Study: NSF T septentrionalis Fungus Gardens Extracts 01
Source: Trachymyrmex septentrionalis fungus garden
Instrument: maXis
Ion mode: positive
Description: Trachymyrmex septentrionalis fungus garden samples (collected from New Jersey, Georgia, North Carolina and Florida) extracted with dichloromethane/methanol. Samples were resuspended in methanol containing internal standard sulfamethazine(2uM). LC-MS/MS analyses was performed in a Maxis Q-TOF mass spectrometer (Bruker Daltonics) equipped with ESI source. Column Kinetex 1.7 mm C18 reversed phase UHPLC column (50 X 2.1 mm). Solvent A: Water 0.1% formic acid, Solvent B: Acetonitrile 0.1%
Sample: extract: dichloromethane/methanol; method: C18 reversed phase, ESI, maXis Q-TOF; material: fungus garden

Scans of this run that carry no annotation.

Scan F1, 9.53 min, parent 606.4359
ms2 <- data.frame(mass_to_charge = c(192.0629, 217.1202, 235.1504, 258.1500, 276.1588, 304.1559, 322.1641, 323.1699, 388.2787, 434.2860, 435.2917, 494.3078, 546.4137, 606.4377),
  rel = c(51, 44, 32, 64, 238, 109, 1000, 132, 100, 227, 126, 45, 53, 261))

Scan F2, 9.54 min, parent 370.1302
ms2 <- data.frame(mass_to_charge = c(165.9777, 166.9860, 199.9658, 200.9677, 201.9617, 314.0657, 370.1297),
  rel = c(39, 99, 1000, 128, 172, 83, 32))

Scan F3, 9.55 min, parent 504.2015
ms2 <- data.frame(mass_to_charge = c(167.9896, 175.1097, 191.1428, 225.0895, 251.0466, 252.0510, 281.1539, 309.2767, 330.0981, 356.1129, 448.1445, 449.1456, 502.4016, 504.2023),
  rel = c(111, 371, 423, 174, 1000, 243, 111, 154, 648, 246, 208, 120, 155, 955))

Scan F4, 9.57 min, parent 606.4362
ms2 <- data.frame(mass_to_charge = c(192.0696, 217.1224, 262.1411, 276.1599, 277.1623, 295.1916, 304.1518, 305.1572, 322.1646, 323.1679, 388.2948, 434.2878, 435.2894, 606.4449),
  rel = c(95, 73, 111, 336, 115, 74, 435, 82, 1000, 198, 91, 255, 165, 95))

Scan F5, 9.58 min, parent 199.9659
ms2 <- data.frame(mass_to_charge = c(164.9717, 165.9786, 166.9873, 167.9059, 167.9837, 168.0168, 168.9785, 198.1060, 199.9680),
  rel = c(132, 362, 1000, 51, 286, 92, 112, 100, 819))

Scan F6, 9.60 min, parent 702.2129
ms2 <- data.frame(mass_to_charge = c(223.0634, 225.0402, 281.0519, 285.0109, 299.0630, 300.0616, 308.2574, 341.0178, 355.0697, 356.0713, 357.0717, 359.0279, 373.0879, 386.2915),
  rel = c(193, 167, 131, 243, 367, 177, 125, 227, 1000, 320, 167, 318, 153, 135))

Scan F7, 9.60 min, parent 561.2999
ms2 <- data.frame(mass_to_charge = c(177.1649, 189.1630, 247.2075, 251.0495, 278.1759, 281.2940, 282.2791, 295.2075, 296.2152, 309.3270, 310.3117, 377.1839, 394.3122, 395.3179),
  rel = c(151, 218, 259, 201, 124, 147, 895, 727, 169, 107, 1000, 165, 435, 111))

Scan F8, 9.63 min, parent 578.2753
ms2 <- data.frame(mass_to_charge = c(207.1379, 208.1418, 251.0477, 299.1677, 300.0480, 316.0853, 355.2254, 356.1137, 356.2337, 357.1184, 466.1486, 522.2140, 523.2205, 524.2137),
  rel = c(1000, 112, 63, 132, 83, 168, 63, 358, 48, 118, 138, 786, 88, 112))

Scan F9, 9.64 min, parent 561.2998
ms2 <- data.frame(mass_to_charge = c(197.1341, 247.2053, 251.0441, 261.2228, 282.2819, 295.2088, 296.2141, 297.2075, 310.3157, 312.2418, 327.3352, 360.3294, 394.3154, 395.3153),
  rel = c(81, 113, 102, 76, 265, 1000, 216, 70, 225, 78, 72, 106, 633, 107))

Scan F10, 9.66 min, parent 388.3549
ms2 <- data.frame(mass_to_charge = c(226.2209, 231.1190, 289.1474, 289.1736, 304.1720, 305.1790, 306.1715, 307.1805, 371.2513, 386.2525, 386.3741, 388.3564),
  rel = c(26, 22, 26, 27, 1000, 374, 102, 30, 21, 875, 23, 133))

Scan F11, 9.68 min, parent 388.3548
ms2 <- data.frame(mass_to_charge = c(205.1035, 215.1245, 304.1744, 305.1738, 341.1936, 386.2531, 386.3892, 388.3553),
  rel = c(34, 56, 1000, 180, 31, 830, 22, 124))

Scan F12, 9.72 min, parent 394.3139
ms2 <- data.frame(mass_to_charge = c(168.1223, 194.1121, 199.9666, 209.1140, 219.2099, 283.9766, 293.2845, 299.2318, 310.3096, 311.2250, 311.2886, 312.3186, 392.3247, 392.3889),
  rel = c(97, 113, 87, 89, 175, 91, 106, 111, 392, 98, 97, 109, 92, 1000))

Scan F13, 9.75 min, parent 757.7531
ms2 <- data.frame(mass_to_charge = c(184.0759, 195.0011, 199.9665, 215.0474, 284.3003, 285.3015, 310.3105, 366.3713, 367.3739, 392.3882, 393.3881, 394.4054, 523.4656, 755.5170),
  rel = c(58, 95, 229, 42, 107, 41, 91, 885, 261, 1000, 361, 57, 42, 69))

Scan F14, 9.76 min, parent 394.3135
ms2 <- data.frame(mass_to_charge = c(177.1633, 184.1666, 195.1732, 199.9636, 212.2000, 238.2125, 254.2507, 268.3050, 275.2726, 293.2799, 294.2847, 310.3084, 311.3147, 392.3900),
  rel = c(47, 46, 67, 45, 57, 38, 64, 77, 50, 89, 60, 240, 92, 1000))

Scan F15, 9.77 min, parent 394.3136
ms2 <- data.frame(mass_to_charge = c(181.1566, 199.9634, 212.2051, 217.1615, 226.1280, 226.2148, 293.2786, 305.2303, 308.2988, 310.3098, 311.3209, 345.3453, 392.2105, 392.3880),
  rel = c(49, 156, 57, 54, 49, 50, 49, 73, 53, 360, 58, 52, 58, 1000))

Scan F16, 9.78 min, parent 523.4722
ms2 <- data.frame(mass_to_charge = c(167.9957, 169.9970, 246.1081, 247.2099, 258.2108, 277.0807, 282.2245, 316.0966, 442.3653, 461.3602, 465.2176, 504.2934, 521.3831, 523.4731),
  rel = c(1000, 152, 168, 169, 145, 177, 137, 127, 194, 190, 156, 269, 395, 310))

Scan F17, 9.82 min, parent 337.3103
ms2 <- data.frame(mass_to_charge = c(186.0999, 191.1699, 200.2047, 201.1573, 207.2118, 219.2126, 243.2282, 245.2267, 250.2251, 256.2635, 257.2685, 263.2481, 268.1258, 281.1332),
  rel = c(24, 42, 32, 30, 31, 23, 26, 50, 22, 1000, 136, 20, 30, 24))

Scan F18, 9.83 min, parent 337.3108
ms2 <- data.frame(mass_to_charge = c(224.1305, 245.2217, 249.2227, 251.2366, 256.2635, 257.2752, 263.2325, 280.1739),
  rel = c(50, 35, 20, 23, 1000, 118, 22, 26))

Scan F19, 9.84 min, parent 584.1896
ms2 <- data.frame(mass_to_charge = c(185.0991, 245.1095, 246.1181, 250.2139, 282.1874, 282.2815, 283.1929, 307.1328, 335.1243, 415.2664, 417.2027, 418.2078, 419.1977, 471.3274),
  rel = c(85, 335, 45, 68, 200, 57, 58, 51, 277, 54, 1000, 292, 79, 62))

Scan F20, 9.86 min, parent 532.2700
ms2 <- data.frame(mass_to_charge = c(197.0957, 239.1409, 251.0508, 260.0163, 261.0256, 316.0827, 317.0876, 390.1866, 474.2751, 476.2105, 477.2126, 530.3436, 530.4707, 532.2679),
  rel = c(518, 718, 166, 130, 149, 770, 169, 133, 106, 755, 263, 349, 138, 1000))

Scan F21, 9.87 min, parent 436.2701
ms2 <- data.frame(mass_to_charge = c(167.9940, 169.9872, 183.1009, 198.9615, 224.1481, 225.1464, 237.0835, 267.2029, 268.2111, 418.2537, 418.2889, 419.2557, 433.3001, 434.3629),
  rel = c(580, 152, 169, 168, 1000, 255, 92, 352, 269, 108, 131, 115, 98, 146))

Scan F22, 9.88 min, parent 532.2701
ms2 <- data.frame(mass_to_charge = c(215.1813, 239.1436, 249.1923, 251.0449, 253.1522, 283.0176, 316.0768, 317.0824, 390.1891, 476.2054, 477.2076, 529.4352, 530.3401, 532.2700),
  rel = c(158, 414, 139, 469, 135, 126, 499, 199, 195, 711, 155, 171, 623, 1000))

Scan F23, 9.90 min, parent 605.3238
ms2 <- data.frame(mass_to_charge = c(170.9722, 172.9707, 181.0454, 182.0519, 194.9261, 213.0170, 221.1122, 259.1280, 355.1209, 404.2130, 405.2153, 438.1889, 538.2106, 603.4537),
  rel = c(412, 179, 661, 160, 167, 1000, 146, 184, 377, 332, 244, 165, 230, 161))

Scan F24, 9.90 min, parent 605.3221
ms2 <- data.frame(mass_to_charge = c(170.9704, 172.9666, 181.0441, 194.9247, 213.0162, 221.1141, 232.1127, 339.1526, 404.2191, 522.4163, 586.4447, 602.5518, 603.4447, 603.5211),
  rel = c(454, 125, 1000, 83, 196, 62, 74, 66, 114, 65, 86, 119, 104, 71))

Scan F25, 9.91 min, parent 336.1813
ms2 <- data.frame(mass_to_charge = c(167.9942, 168.9982, 169.9887, 202.1183, 224.1263, 226.7619, 239.1049, 245.2323, 256.2645, 257.2686, 263.1320, 311.1384, 334.2325, 334.3042),
  rel = c(471, 35, 129, 42, 72, 38, 42, 61, 1000, 152, 32, 31, 74, 45))

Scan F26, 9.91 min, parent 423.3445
ms2 <- data.frame(mass_to_charge = c(167.9994, 268.1779, 297.1425, 309.2363, 338.2402, 339.2472, 343.2762, 353.2072, 368.2363, 369.2408, 420.3276, 421.3262, 421.3963, 423.3468),
  rel = c(117, 130, 149, 116, 178, 178, 155, 608, 195, 130, 443, 566, 170, 1000))

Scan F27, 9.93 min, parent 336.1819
ms2 <- data.frame(mass_to_charge = c(167.9938, 189.1654, 212.1461, 224.1273, 256.2643, 257.2672, 281.2729, 293.2636, 303.1409, 332.1826, 333.2559, 334.2461, 334.3153, 336.1776),
  rel = c(314, 66, 84, 213, 1000, 67, 66, 86, 61, 83, 50, 367, 95, 186))

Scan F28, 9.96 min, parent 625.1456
ms2 <- data.frame(mass_to_charge = c(235.1097, 251.0867, 307.1497, 308.1577, 346.0282, 349.1480, 350.1538, 381.1470, 402.0995, 403.1016, 404.1004, 458.1584, 459.1635, 623.4126),
  rel = c(57, 353, 227, 106, 68, 378, 85, 63, 1000, 277, 72, 472, 143, 256))

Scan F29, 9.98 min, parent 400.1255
ms2 <- data.frame(mass_to_charge = c(166.9855, 168.9811, 199.9662, 201.9631, 204.1389, 231.9383, 233.9432, 260.1997, 284.2020, 316.2664, 326.2502, 327.2516, 331.2125, 398.3417),
  rel = c(307, 125, 84, 334, 60, 248, 65, 69, 46, 81, 130, 46, 69, 1000))

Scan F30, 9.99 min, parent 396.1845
ms2 <- data.frame(mass_to_charge = c(165.9767, 166.9840, 199.9658, 200.9685, 201.9617, 394.3469),
  rel = c(28, 52, 1000, 97, 101, 292))

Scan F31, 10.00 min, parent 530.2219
ms2 <- data.frame(mass_to_charge = c(193.1048, 321.1873, 322.1906, 323.1829, 353.1609, 363.2422, 364.2390, 391.1957, 395.2062, 396.2110, 400.2129, 428.2127, 454.1903, 497.2406),
  rel = c(268, 1000, 276, 85, 172, 108, 178, 138, 546, 143, 124, 104, 98, 92))

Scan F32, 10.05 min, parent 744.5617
ms2 <- data.frame(mass_to_charge = c(168.0647, 186.0763, 195.0032, 204.0878, 299.2575, 327.2876, 410.2881, 428.3017, 429.3058, 551.5026, 552.5068, 741.4952, 741.5461, 742.4988),
  rel = c(114, 304, 503, 238, 149, 111, 273, 1000, 452, 614, 543, 403, 109, 307))

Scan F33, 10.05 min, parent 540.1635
ms2 <- data.frame(mass_to_charge = c(207.0054, 221.0221, 230.1073, 282.2815, 283.1301, 283.2881, 291.0983, 292.1051, 293.0996, 341.2028, 373.1765, 374.1809, 375.1786, 537.4803),
  rel = c(50, 72, 40, 166, 40, 58, 1000, 137, 92, 47, 662, 102, 58, 41))

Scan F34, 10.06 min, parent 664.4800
ms2 <- data.frame(mass_to_charge = c(278.1365, 295.2045, 327.0837, 353.0924, 380.2030, 431.1340, 440.2201, 492.3289, 552.3530, 553.3580, 557.2811, 604.4615, 662.4945, 664.4794),
  rel = c(109, 245, 104, 86, 85, 96, 197, 84, 699, 261, 130, 103, 142, 1000))

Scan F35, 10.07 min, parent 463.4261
ms2 <- data.frame(mass_to_charge = c(199.1109, 205.1964, 225.0418, 233.2282, 238.2506, 256.2648, 257.2674, 338.3416, 339.3477),
  rel = c(21, 29, 31, 23, 25, 1000, 184, 745, 210))

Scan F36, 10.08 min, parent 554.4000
ms2 <- data.frame(mass_to_charge = c(191.1420, 192.1475, 193.1578, 220.2131, 222.0852, 223.0687, 257.2267, 273.1212, 281.1879, 296.2969, 345.2071, 472.3242, 551.4387, 554.3986),
  rel = c(537, 67, 40, 19, 22, 20, 21, 21, 20, 28, 19, 60, 30, 1000))

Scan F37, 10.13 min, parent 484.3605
ms2 <- data.frame(mass_to_charge = c(191.1758, 204.0782, 207.1181, 208.1208, 220.1110, 221.1202, 239.1776, 245.9271, 315.0068, 340.3044, 402.2514, 452.4153, 481.5215, 484.3661),
  rel = c(80, 67, 168, 95, 1000, 114, 66, 64, 73, 98, 96, 100, 93, 232))

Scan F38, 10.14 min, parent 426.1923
ms2 <- data.frame(mass_to_charge = c(189.1273, 203.1487, 258.0141, 300.0539, 309.3177, 314.0675, 356.1125, 357.1173, 358.1135, 370.1227, 371.1389, 424.3180, 424.3714, 426.1900),
  rel = c(143, 116, 121, 159, 96, 847, 1000, 255, 111, 440, 242, 178, 121, 866))

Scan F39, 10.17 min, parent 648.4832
ms2 <- data.frame(mass_to_charge = c(190.1216, 226.1227, 245.1205, 286.1443, 287.1508, 304.1547, 322.1660, 350.1638, 368.3904, 378.2274, 406.2201, 434.2923, 490.3558, 646.2553),
  rel = c(156, 147, 163, 1000, 161, 498, 307, 142, 130, 567, 279, 256, 203, 410))

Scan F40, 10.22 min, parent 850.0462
ms2 <- data.frame(mass_to_charge = c(283.2620, 284.2675, 285.2722, 309.2800, 310.2810, 311.2814, 677.4245, 693.9896, 808.0016, 809.0034, 809.9979, 846.6521, 847.5443, 847.6403),
  rel = c(487, 104, 49, 322, 141, 21, 21, 28, 1000, 174, 36, 72, 45, 48))

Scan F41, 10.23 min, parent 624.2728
ms2 <- data.frame(mass_to_charge = c(193.0482, 289.0979, 305.0752, 345.1649, 346.1642, 361.1382, 417.2037, 418.2060, 512.1494, 513.1498, 568.2093, 569.2134, 570.2092, 624.2715),
  rel = c(32, 32, 68, 34, 33, 260, 135, 49, 211, 51, 672, 254, 74, 1000))

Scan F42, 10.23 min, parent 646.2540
ms2 <- data.frame(mass_to_charge = c(190.1221, 193.0487, 211.0608, 215.0454, 286.1454, 304.1570, 309.0868, 322.1631, 350.1590, 378.2274, 379.1462, 490.3560, 535.3251, 646.2541),
  rel = c(71, 85, 78, 87, 246, 86, 35, 58, 48, 58, 33, 68, 72, 1000))

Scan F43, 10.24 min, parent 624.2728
ms2 <- data.frame(mass_to_charge = c(211.0546, 284.9232, 305.0686, 345.1708, 361.1409, 380.0580, 417.1993, 455.2531, 512.1382, 513.1530, 568.2112, 569.2183, 622.0273, 624.2722),
  rel = c(65, 59, 44, 49, 223, 57, 60, 46, 150, 83, 603, 139, 60, 1000))

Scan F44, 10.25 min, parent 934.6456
ms2 <- data.frame(mass_to_charge = c(186.0783, 187.0760, 204.0866, 205.0913, 217.1041, 269.2450, 366.1395, 368.1377, 719.4935, 755.5051, 787.5714, 930.6045, 930.6834, 932.6198),
  rel = c(166, 75, 1000, 93, 33, 33, 378, 42, 34, 27, 28, 36, 42, 32))

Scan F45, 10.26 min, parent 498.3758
ms2 <- data.frame(mass_to_charge = c(190.1302, 207.1171, 208.1157, 239.2520, 255.2274, 260.0052, 383.3146, 396.4070, 415.4367, 423.2863, 441.3586, 464.1982, 479.4349, 484.2789),
  rel = c(118, 1000, 81, 102, 83, 72, 76, 142, 106, 72, 72, 72, 82, 82))

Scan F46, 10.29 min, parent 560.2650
ms2 <- data.frame(mass_to_charge = c(175.0132, 201.0316, 231.1750, 247.2076, 248.2044, 279.9365, 314.0650, 330.0985, 356.1202, 357.1270, 392.0742, 504.2053, 557.4750, 560.2681),
  rel = c(225, 914, 812, 184, 156, 518, 276, 154, 500, 228, 151, 219, 194, 1000))

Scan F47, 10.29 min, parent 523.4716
ms2 <- data.frame(mass_to_charge = c(228.1544, 271.1086, 295.2128, 299.2551, 378.1950, 385.2536, 442.3103, 450.3057, 461.4167, 465.3375, 466.3307, 467.3271, 496.4340, 520.4337),
  rel = c(249, 277, 328, 260, 286, 246, 363, 326, 260, 371, 1000, 420, 254, 274))

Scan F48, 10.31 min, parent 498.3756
ms2 <- data.frame(mass_to_charge = c(178.0773, 190.0806, 205.1082, 207.1167, 207.2119, 208.1202, 223.1080, 239.0917, 241.1021, 242.1059, 304.2096, 331.2910, 333.3162, 496.4008),
  rel = c(44, 31, 29, 1000, 24, 166, 51, 42, 121, 35, 22, 28, 24, 36))

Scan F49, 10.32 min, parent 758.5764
ms2 <- data.frame(mass_to_charge = c(184.0750, 186.0730, 195.0036, 204.0851, 222.2280, 433.2227, 442.3176, 443.3248, 523.4703, 564.5099, 741.5837, 755.5301, 756.5000, 756.5307),
  rel = c(120, 140, 194, 73, 117, 78, 1000, 160, 98, 85, 79, 205, 124, 105))

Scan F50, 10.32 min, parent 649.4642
ms2 <- data.frame(mass_to_charge = c(191.1405, 195.0637, 213.0755, 214.0808, 215.0449, 215.0837, 216.0448, 333.2214, 535.3183, 537.3378, 589.4477, 647.4551, 647.5145, 649.4631),
  rel = c(36, 42, 144, 41, 85, 67, 43, 48, 67, 173, 59, 325, 61, 1000))

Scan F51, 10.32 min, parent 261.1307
ms2 <- data.frame(mass_to_charge = c(182.0926, 261.1302),
  rel = c(102, 1000))

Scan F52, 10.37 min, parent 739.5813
ms2 <- data.frame(mass_to_charge = c(198.9742, 216.1381, 244.1347, 262.1413, 280.1575, 290.1395, 299.2572, 306.1352, 308.1492, 309.1536, 549.4846, 551.5020, 552.5048, 719.5203),
  rel = c(54, 50, 88, 71, 76, 152, 45, 93, 1000, 147, 60, 633, 237, 57))

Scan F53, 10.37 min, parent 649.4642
ms2 <- data.frame(mass_to_charge = c(211.0632, 213.0761, 423.2050, 474.2959, 475.2985, 477.3148, 535.3260, 536.3199, 537.3402, 587.4270, 588.4268, 646.5791, 647.4440, 649.4619),
  rel = c(144, 106, 77, 77, 178, 76, 281, 89, 65, 205, 96, 62, 1000, 605))

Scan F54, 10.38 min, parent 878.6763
ms2 <- data.frame(mass_to_charge = c(300.0327, 309.2844, 310.2816, 311.2812, 312.2905, 372.2912, 603.5375, 733.4975, 874.5997, 874.6478, 875.5949, 876.6200, 876.7246, 878.6780),
  rel = c(18, 106, 129, 27, 18, 18, 21, 26, 25, 22, 30, 25, 26, 1000))

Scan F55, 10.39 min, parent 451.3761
ms2 <- data.frame(mass_to_charge = c(171.0811, 184.1150, 228.1096, 258.1428, 312.2983, 323.0610, 346.3103, 366.2386, 367.2316, 448.3900, 448.4510, 449.1921, 449.3275, 451.3781),
  rel = c(79, 134, 81, 99, 89, 84, 81, 94, 82, 130, 101, 97, 109, 1000))

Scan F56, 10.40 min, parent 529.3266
ms2 <- data.frame(mass_to_charge = c(167.9940, 169.0044, 169.9877, 202.1256, 206.1542, 327.2386, 402.2277, 403.2314, 404.2217, 430.2235, 431.2216, 432.2374, 526.4572, 526.5263),
  rel = c(61, 26, 24, 22, 29, 22, 442, 121, 56, 1000, 173, 66, 62, 24))

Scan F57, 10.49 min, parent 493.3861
ms2 <- data.frame(mass_to_charge = c(177.1694, 180.1364, 191.1824, 193.1970, 269.1328, 349.2446, 363.3401, 365.1685, 380.3954, 381.2629, 382.2614, 459.8133, 491.4477, 493.3867),
  rel = c(39, 44, 59, 41, 193, 39, 37, 48, 36, 779, 211, 46, 38, 1000))

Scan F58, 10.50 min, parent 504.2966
ms2 <- data.frame(mass_to_charge = c(167.9950, 168.9940, 169.9902, 173.0145, 191.1859, 200.1703, 245.2210, 246.2346, 264.2442, 270.2442, 284.2950, 285.3000, 338.2594, 415.3698),
  rel = c(1000, 122, 155, 42, 41, 55, 249, 44, 40, 46, 228, 47, 44, 43))

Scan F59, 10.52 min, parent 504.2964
ms2 <- data.frame(mass_to_charge = c(167.9948, 168.9964, 169.9937, 175.1540, 179.1244, 191.1418, 193.1599, 195.2299, 224.0218, 245.2291, 263.2381, 268.2983, 378.3738, 414.3703),
  rel = c(1000, 315, 131, 114, 87, 53, 53, 67, 58, 222, 445, 106, 59, 68))

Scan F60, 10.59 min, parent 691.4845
ms2 <- data.frame(mass_to_charge = c(299.2591, 327.0751, 439.2117, 440.2056, 453.2140, 454.2245, 523.2812, 523.4752, 537.4900, 551.5033, 565.3439, 566.3522, 579.3560, 691.4877),
  rel = c(231, 173, 200, 203, 387, 175, 174, 388, 239, 229, 534, 198, 428, 1000))

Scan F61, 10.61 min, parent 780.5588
ms2 <- data.frame(mass_to_charge = c(235.0900, 283.0678, 356.0687, 357.0635, 430.0869, 523.4734, 524.3113, 525.3182, 538.3413, 551.4948, 571.3120, 575.4351, 694.0020, 780.5600),
  rel = c(48, 45, 48, 67, 45, 53, 72, 60, 49, 63, 51, 74, 163, 1000))

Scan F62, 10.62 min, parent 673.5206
ms2 <- data.frame(mass_to_charge = c(177.0900, 178.0903, 193.1200, 265.1767, 266.1766, 337.2332, 338.2324, 339.2531, 356.2372, 497.3810, 498.3818, 535.4746, 671.5054, 671.5574),
  rel = c(896, 92, 539, 573, 70, 1000, 118, 97, 89, 95, 110, 115, 82, 89))

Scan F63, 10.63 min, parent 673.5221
ms2 <- data.frame(mass_to_charge = c(177.0892, 178.0930, 193.1184, 194.1209, 265.1763, 266.1813, 337.2362, 338.2371, 425.3271, 497.3838, 498.3769, 575.4966, 655.3857, 673.5157),
  rel = c(979, 70, 476, 62, 404, 103, 1000, 135, 123, 446, 51, 50, 78, 114))

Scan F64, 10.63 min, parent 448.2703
ms2 <- data.frame(mass_to_charge = c(167.9939, 169.0011, 181.0418, 191.1817, 213.1643, 234.2347, 247.2421, 294.2697, 342.1913, 388.1037, 410.3807, 430.2199, 446.3178, 448.2688),
  rel = c(829, 144, 127, 78, 69, 100, 95, 72, 86, 80, 94, 92, 87, 1000))

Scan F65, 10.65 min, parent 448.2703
ms2 <- data.frame(mass_to_charge = c(167.9963, 168.9892, 209.0291, 234.1552, 280.1276, 367.2399, 368.3878, 372.2651, 393.2750, 405.1950, 406.2603, 446.3265, 446.3698, 448.2703),
  rel = c(1000, 122, 140, 151, 135, 219, 133, 171, 117, 120, 179, 132, 145, 615))

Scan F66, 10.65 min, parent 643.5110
ms2 <- data.frame(mass_to_charge = c(177.0887, 178.0903, 193.1192, 194.1279, 337.2350, 338.2341, 353.2667, 354.2734, 422.2743, 497.3797, 498.3777, 640.4177, 641.4094, 641.5493),
  rel = c(687, 63, 1000, 111, 861, 154, 105, 57, 74, 391, 180, 61, 65, 74))

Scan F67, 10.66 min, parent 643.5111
ms2 <- data.frame(mass_to_charge = c(177.0898, 178.0905, 193.1207, 194.1201, 259.2428, 265.1747, 337.2354, 338.2408, 353.2673, 497.3828, 498.3803, 530.2195, 641.4744, 641.5607),
  rel = c(981, 197, 755, 166, 83, 107, 1000, 174, 145, 680, 123, 75, 99, 138))

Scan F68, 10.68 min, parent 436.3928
ms2 <- data.frame(mass_to_charge = c(186.1233, 221.2281, 233.1932, 269.2332, 324.2766, 346.3376, 351.2867, 366.3093, 375.3823, 378.2096, 418.3503, 434.2568, 434.4354, 436.3940),
  rel = c(21, 21, 25, 49, 20, 20, 26, 29, 31, 20, 19, 22, 44, 1000))

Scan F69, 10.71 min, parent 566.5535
ms2 <- data.frame(mass_to_charge = c(170.1522, 184.1751, 189.1655, 215.1101, 282.2797, 283.2811, 310.3093, 311.3152, 312.3263, 318.2750, 448.4425, 466.4242, 480.1271, 564.6437),
  rel = c(29, 34, 38, 33, 277, 60, 1000, 155, 36, 31, 47, 41, 38, 35))

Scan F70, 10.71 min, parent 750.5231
ms2 <- data.frame(mass_to_charge = c(195.0021, 454.2184, 523.4653, 565.3431, 566.3350, 577.5139, 579.3531, 580.3754, 691.4872, 692.4828, 693.4872, 713.4755, 733.5335, 734.5369),
  rel = c(126, 139, 118, 618, 175, 104, 126, 108, 1000, 598, 175, 106, 485, 227))

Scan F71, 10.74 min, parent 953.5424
ms2 <- data.frame(mass_to_charge = c(415.1738, 471.2378, 563.2250, 564.2299, 565.2349, 619.2906, 620.2980, 621.2958, 675.3513, 676.3486, 677.3619, 731.4160, 732.4183, 767.3480),
  rel = c(123, 73, 1000, 302, 70, 488, 252, 110, 728, 251, 64, 530, 161, 122))

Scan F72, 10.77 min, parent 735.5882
ms2 <- data.frame(mass_to_charge = c(381.2726, 391.1670, 391.2589, 396.4175, 397.4197, 409.2673, 467.2353, 521.3932, 580.3757, 651.5396, 731.5471, 732.4210, 733.5434, 735.5895),
  rel = c(211, 314, 1000, 308, 296, 280, 264, 361, 173, 181, 263, 383, 369, 320))

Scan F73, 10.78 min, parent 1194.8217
ms2 <- data.frame(mass_to_charge = c(563.2267, 619.2932, 675.3544, 676.3683, 729.2901, 730.2910, 731.4110, 732.4204, 785.3545, 786.3605, 787.4734, 841.4149, 842.4183, 897.4777),
  rel = c(402, 377, 654, 438, 927, 667, 1000, 565, 671, 795, 424, 935, 412, 668))

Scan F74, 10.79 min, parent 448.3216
ms2 <- data.frame(mass_to_charge = c(254.1192, 293.1514, 310.1827, 326.2115, 349.2130, 350.2253, 366.2422, 367.2458, 368.2494, 393.2687, 394.2707, 406.2749, 433.2978, 448.3217),
  rel = c(27, 27, 170, 17, 81, 31, 221, 51, 16, 36, 17, 20, 52, 1000))

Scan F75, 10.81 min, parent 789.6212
ms2 <- data.frame(mass_to_charge = c(305.1489, 310.2791, 325.2759, 353.2449, 355.0736, 356.0699, 361.0212, 396.4225, 408.1953, 534.9655, 549.0114, 593.3740, 733.5378, 789.6182),
  rel = c(31, 82, 35, 29, 50, 30, 28, 45, 29, 71, 30, 43, 27, 1000))

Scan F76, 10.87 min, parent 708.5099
ms2 <- data.frame(mass_to_charge = c(309.2768, 327.0789, 453.2193, 523.4713, 551.5044, 552.5081, 565.3455, 566.3450, 579.3596, 580.3608, 580.4019, 691.4833, 692.4878, 705.4988),
  rel = c(269, 116, 194, 565, 537, 186, 380, 182, 361, 191, 104, 1000, 626, 186))

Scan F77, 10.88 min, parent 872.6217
ms2 <- data.frame(mass_to_charge = c(272.1692, 323.1138, 335.1702, 336.1687, 362.1603, 363.1588, 380.1698, 381.1796, 593.2711, 760.4928, 812.5919, 813.6118, 870.6054, 872.6196),
  rel = c(49, 44, 42, 43, 72, 48, 31, 37, 33, 37, 47, 37, 151, 1000))

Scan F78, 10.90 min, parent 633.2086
ms2 <- data.frame(mass_to_charge = c(187.1132, 201.1257, 203.0861, 243.1761, 340.0824, 341.0815, 354.0974, 355.1040, 396.1418, 410.1607, 466.2254, 467.2282, 468.2286, 633.2133),
  rel = c(210, 122, 110, 129, 390, 137, 518, 134, 504, 698, 1000, 381, 180, 246))

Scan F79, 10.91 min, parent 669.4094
ms2 <- data.frame(mass_to_charge = c(327.0794, 354.0931, 431.1371, 439.2031, 453.2116, 454.2206, 479.2393, 480.2458, 543.2629, 565.3414, 566.3446, 591.3606, 592.3597, 669.4087),
  rel = c(706, 321, 272, 312, 249, 223, 527, 504, 571, 1000, 224, 817, 308, 605))

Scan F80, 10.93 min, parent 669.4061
ms2 <- data.frame(mass_to_charge = c(221.0482, 239.0496, 327.0801, 353.0901, 431.1436, 439.2072, 465.2212, 466.2262, 479.2388, 543.2690, 565.3405, 566.3534, 591.3713, 669.4080),
  rel = c(285, 365, 872, 840, 366, 451, 448, 427, 761, 460, 780, 386, 816, 1000))

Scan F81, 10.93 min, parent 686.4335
ms2 <- data.frame(mass_to_charge = c(221.0454, 239.0558, 313.1265, 465.2378, 479.2339, 543.2682, 557.2825, 565.3413, 566.3531, 577.3691, 591.3603, 669.4063, 670.4078, 671.4117),
  rel = c(434, 1000, 140, 142, 195, 195, 229, 593, 249, 208, 298, 958, 347, 135))

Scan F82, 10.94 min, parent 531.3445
ms2 <- data.frame(mass_to_charge = c(222.1850, 251.0536, 266.1250, 312.3298, 404.2455, 405.2515, 406.2527, 432.2375, 433.2394, 434.2287, 441.4032, 481.4623, 528.4453, 529.5173),
  rel = c(39, 37, 42, 46, 543, 203, 142, 1000, 287, 130, 40, 40, 40, 66))

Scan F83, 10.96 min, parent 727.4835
ms2 <- data.frame(mass_to_charge = c(195.0022, 419.2173, 448.2387, 535.4669, 537.4834, 538.4994, 551.5128, 552.5082, 580.3596, 669.4034, 706.4939, 708.5255, 725.4763, 727.4808),
  rel = c(60, 42, 36, 67, 61, 52, 39, 35, 66, 70, 48, 38, 100, 1000))

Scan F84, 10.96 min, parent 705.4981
ms2 <- data.frame(mass_to_charge = c(327.0766, 341.0156, 448.2335, 453.2165, 454.2241, 551.4961, 565.3406, 579.3567, 580.3569, 581.3636, 691.4857, 692.4899, 703.5054, 705.5043),
  rel = c(406, 125, 208, 872, 234, 315, 506, 1000, 277, 130, 819, 314, 498, 910))

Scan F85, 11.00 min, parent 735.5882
ms2 <- data.frame(mass_to_charge = c(194.9984, 279.1312, 391.2592, 392.2668, 409.2718, 493.4030, 497.2857, 521.3945, 522.4055, 539.4136, 551.4979, 651.5356, 733.5275, 735.5859),
  rel = c(111, 228, 1000, 208, 379, 110, 108, 373, 163, 106, 120, 200, 155, 384))

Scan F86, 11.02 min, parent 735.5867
ms2 <- data.frame(mass_to_charge = c(195.0025, 279.1290, 297.1475, 363.2666, 391.2622, 392.2609, 409.2738, 521.3938, 522.3981, 539.4016, 549.5006, 551.5048, 651.5252, 735.5946),
  rel = c(85, 94, 191, 143, 1000, 237, 283, 746, 147, 211, 93, 112, 198, 266))

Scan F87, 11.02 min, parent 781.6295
ms2 <- data.frame(mass_to_charge = c(244.1314, 246.1480, 262.1368, 290.1375, 291.1462, 292.1546, 299.0678, 316.1172, 318.1324, 319.1379, 335.1291, 336.1438, 337.1488, 392.2059),
  rel = c(187, 417, 142, 379, 207, 212, 115, 236, 260, 167, 113, 1000, 230, 147))

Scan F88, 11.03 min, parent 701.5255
ms2 <- data.frame(mass_to_charge = c(191.1425, 215.0467, 271.1104, 327.0788, 431.1455, 448.2304, 453.2175, 454.2203, 557.2831, 579.3585, 580.3600, 605.3713, 683.4267, 684.4229),
  rel = c(750, 620, 417, 348, 216, 232, 683, 216, 544, 1000, 316, 231, 958, 489))

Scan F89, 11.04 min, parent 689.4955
ms2 <- data.frame(mass_to_charge = c(223.0584, 241.0723, 242.0719, 439.2047, 453.2219, 454.2198, 465.2479, 467.2596, 565.3438, 577.3756, 578.3710, 579.3826, 687.4460, 689.4954),
  rel = c(68, 107, 32, 18, 61, 18, 42, 16, 60, 225, 76, 78, 16, 1000))

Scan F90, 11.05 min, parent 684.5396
ms2 <- data.frame(mass_to_charge = c(193.0533, 197.0779, 221.0447, 223.0619, 239.0546, 241.0706, 295.1234, 353.0969, 431.1367, 479.2286, 557.2803, 579.3562, 605.3726, 669.4073),
  rel = c(152, 144, 333, 200, 1000, 423, 130, 139, 116, 111, 139, 145, 188, 146))

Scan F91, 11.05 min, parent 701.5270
ms2 <- data.frame(mass_to_charge = c(191.1463, 215.0471, 271.1144, 309.0934, 448.2320, 453.2195, 557.2803, 558.2814, 579.3592, 580.3591, 605.3707, 683.4230, 684.4213, 701.5372),
  rel = c(411, 581, 419, 208, 174, 369, 480, 189, 775, 211, 176, 1000, 664, 404))
